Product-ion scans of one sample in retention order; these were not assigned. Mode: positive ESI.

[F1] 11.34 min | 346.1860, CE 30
m/z: 70.0791; 108.1885; 124.2173; 155.7250
Rel. Int.: 940; 999; 929; 800

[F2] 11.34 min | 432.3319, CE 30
m/z: 52.0688; 65.9646; 87.9698; 88.1118; 194.8372; 296.0797; 298.9193
Rel. Int.: 202; 195; 217; 999; 208; 216; 217

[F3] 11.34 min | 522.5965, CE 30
m/z: 69.0007; 99.4038; 235.2261; 522.5963
Rel. Int.: 163; 193; 186; 999

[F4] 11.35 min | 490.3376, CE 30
m/z: 59.0603; 74.0264; 88.1120; 90.0868; 306.7686
Rel. Int.: 451; 360; 999; 432; 452

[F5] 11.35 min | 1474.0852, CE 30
m/z: 184.0733; 312.4516; 784.5917
Rel. Int.: 999; 50; 93

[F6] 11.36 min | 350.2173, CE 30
m/z: 53.9809; 60.0949; 94.4536; 127.8116; 163.3645
Rel. Int.: 724; 709; 999; 862; 833

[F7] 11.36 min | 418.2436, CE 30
m/z: 61.7836; 84.4461; 88.1121; 128.3771; 292.1736
Rel. Int.: 725; 536; 999; 553; 600

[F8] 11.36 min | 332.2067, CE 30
m/z: 57.0587; 242.3369; 245.3397
Rel. Int.: 841; 823; 999

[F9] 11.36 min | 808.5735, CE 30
m/z: 86.0963; 146.9816; 184.0732; 603.5251; 624.5048; 625.5077; 749.4962; 808.5754
Rel. Int.: 97; 288; 999; 51; 90; 194; 76; 75

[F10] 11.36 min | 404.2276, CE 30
m/z: 76.8889; 88.1119; 91.0083; 102.9201; 180.8558
Rel. Int.: 861; 999; 645; 732; 803

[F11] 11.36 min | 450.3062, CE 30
m/z: 59.0606; 83.0675; 88.1119; 165.1586; 224.2247
Rel. Int.: 555; 446; 999; 432; 477

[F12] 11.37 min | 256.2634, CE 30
m/z: 61.0645; 118.0376; 221.1165; 256.2643
Rel. Int.: 230; 208; 245; 999

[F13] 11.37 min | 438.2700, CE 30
m/z: 66.4725; 133.0856; 239.1482
Rel. Int.: 492; 870; 999

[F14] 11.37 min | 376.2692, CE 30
m/z: 62.7339; 88.1121; 89.3807; 122.6515; 141.1143; 201.2230
Rel. Int.: 578; 999; 607; 607; 690; 650

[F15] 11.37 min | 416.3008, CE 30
m/z: 56.5929; 62.5950; 69.4984; 82.5951; 88.1121; 102.1279; 125.6843; 131.7207
Rel. Int.: 432; 448; 549; 605; 999; 519; 475; 574

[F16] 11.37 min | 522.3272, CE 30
m/z: 99.0447; 138.2794; 148.5220; 472.7904
Rel. Int.: 877; 999; 943; 848

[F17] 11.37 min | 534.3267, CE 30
m/z: 137.9635; 139.2936
Rel. Int.: 933; 999

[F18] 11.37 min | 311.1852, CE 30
m/z: 123.0291; 123.0807; 131.0281; 132.0837; 183.7751; 298.1053
Rel. Int.: 684; 999; 724; 661; 639; 737

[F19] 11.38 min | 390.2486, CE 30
m/z: 71.0850; 88.1120; 149.0229; 169.0852
Rel. Int.: 160; 251; 999; 83

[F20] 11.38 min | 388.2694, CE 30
m/z: 55.3920; 62.7326; 66.5994; 73.8647; 85.3143; 88.1121; 133.1328
Rel. Int.: 162; 138; 142; 172; 162; 999; 181

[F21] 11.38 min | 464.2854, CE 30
m/z: 51.1416; 80.7447; 90.3738; 109.3762; 195.2643
Rel. Int.: 975; 874; 843; 999; 897

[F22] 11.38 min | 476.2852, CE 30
m/z: 59.0603; 60.0895; 112.1180; 122.9144; 153.8151
Rel. Int.: 999; 796; 898; 843; 919

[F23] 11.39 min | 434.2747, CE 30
m/z: 50.8969; 59.0603; 83.0789; 88.1120
Rel. Int.: 671; 682; 658; 999

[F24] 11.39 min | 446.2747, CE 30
m/z: 59.0599; 88.1121; 265.0077; 412.2970
Rel. Int.: 391; 999; 299; 317

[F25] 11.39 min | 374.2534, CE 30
m/z: 88.1119; 151.0334; 217.8703
Rel. Int.: 999; 361; 319

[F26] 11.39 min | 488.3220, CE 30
m/z: 59.0602; 88.1117; 201.0524; 204.2368
Rel. Int.: 615; 999; 497; 525

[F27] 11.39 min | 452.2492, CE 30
m/z: 56.8971; 56.9040; 59.5545; 60.1032; 89.0599; 90.1619; 270.4184
Rel. Int.: 607; 734; 737; 701; 999; 753; 764

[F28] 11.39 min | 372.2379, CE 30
m/z: 56.8637; 85.8513; 88.1120; 114.9469; 140.7202; 234.6543; 259.3553
Rel. Int.: 336; 304; 999; 324; 340; 423; 347

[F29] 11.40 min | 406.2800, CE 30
m/z: 54.0428; 59.0489; 65.9369; 96.9729; 203.2365; 219.7814
Rel. Int.: 958; 937; 953; 999; 908; 950

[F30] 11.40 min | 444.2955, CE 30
m/z: 88.1124; 90.0853; 276.3082; 323.3904
Rel. Int.: 999; 715; 647; 677

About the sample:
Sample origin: Caenorhabditis elegans
Mass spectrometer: Thermo Orbitrap ID-X Tribrid
Study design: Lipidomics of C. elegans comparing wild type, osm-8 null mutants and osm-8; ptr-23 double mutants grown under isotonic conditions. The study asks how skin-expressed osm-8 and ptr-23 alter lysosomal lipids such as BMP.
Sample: genotype: osm-8(dr170) mutant; medium: NGM plates with OP50, 51 mM NaCl; time: day 1 adult; method: positive mode lipidomics, C18; material: whole worms (day 1 adults)
Data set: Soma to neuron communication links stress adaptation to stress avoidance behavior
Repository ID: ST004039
